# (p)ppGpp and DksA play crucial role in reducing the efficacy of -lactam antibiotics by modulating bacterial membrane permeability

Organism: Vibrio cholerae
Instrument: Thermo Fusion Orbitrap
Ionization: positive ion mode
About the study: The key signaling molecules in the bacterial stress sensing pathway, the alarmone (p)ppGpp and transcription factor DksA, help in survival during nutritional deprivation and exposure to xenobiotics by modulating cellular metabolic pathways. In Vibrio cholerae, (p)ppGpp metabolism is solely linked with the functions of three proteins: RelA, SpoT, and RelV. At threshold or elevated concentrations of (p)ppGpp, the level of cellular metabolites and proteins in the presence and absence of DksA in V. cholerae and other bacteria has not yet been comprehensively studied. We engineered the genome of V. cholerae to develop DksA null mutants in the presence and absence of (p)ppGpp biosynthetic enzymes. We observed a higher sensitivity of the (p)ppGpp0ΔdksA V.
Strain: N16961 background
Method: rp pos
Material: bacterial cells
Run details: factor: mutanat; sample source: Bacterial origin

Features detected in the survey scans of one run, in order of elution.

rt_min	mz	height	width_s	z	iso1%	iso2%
5.51	151.9746	4.6e3	32	-	-	-
5.51	185.0057	4.3e3	18	-	-	-
5.54	750.2095	4.4e4	9	-	-	-
5.54	261.1309	3.8e4	9	-	-	-
5.54	239.1489	3.4e4	9	-	-	-
5.54	461.2243	3.4e4	7	-	-	-
5.54	560.0694	2.6e4	11	-	-	-
5.54	571.0603	1.4e4	9	-	-	-
5.54	383.5908	1.4e4	7	-	-	-
5.54	364.1538	8.0e3	7	-	-	-
5.54	403.2175	7.0e3	12	-	-	-
5.54	299.1264	6.8e3	130	-	-	-
5.54	460.2403	5.9e3	13	-	-	-
5.54	242.2196	5.2e3	14	-	-	-
5.54	215.0663	5.1e3	21	-	-	-
5.54	150.0059	4.2e3	18	-	-	-
5.54	139.0503	4.0e3	16	-	-	-
5.57	348.1766	2.7e4	7	-	-	-
5.57	330.2024	2.6e4	7	1	14	-
5.57	583.2742	2.4e4	7	2	42	-
5.57	318.1660	2.0e4	11	-	-	-
5.57	198.9849	1.9e4	197	-	-	-
5.57	922.3884	1.5e4	7	2	106	-
5.57	137.0962	7.8e3	156	-	-	-
5.57	195.1380	5.0e3	46	-	-	-
5.57	203.1066	3.5e3	32	-	-	-
5.60	162.9914	3.0e4	36	-	-	-
5.60	567.2775	2.0e4	7	-	-	-
5.60	474.2924	1.3e4	9	-	-	-
5.60	357.2134	7.1e3	16	-	-	-
5.60	151.0965	6.9e3	188	-	-	-
5.60	149.9975	6.7e3	197	-	-	-
5.60	270.2509	5.4e3	14	-	-	-
5.60	149.0809	5.4e3	18	-	-	-
5.60	118.0500	5.4e3	36	-	-	-
5.60	241.1798	4.0e3	21	-	-	-
5.63	113.0598	1.3e4	218	-	-	-
5.63	253.0254	9.7e3	11	-	-	-
5.63	119.0856	6.3e3	9	-	-	-
5.66	231.0434	2.5e4	9	-	-	-
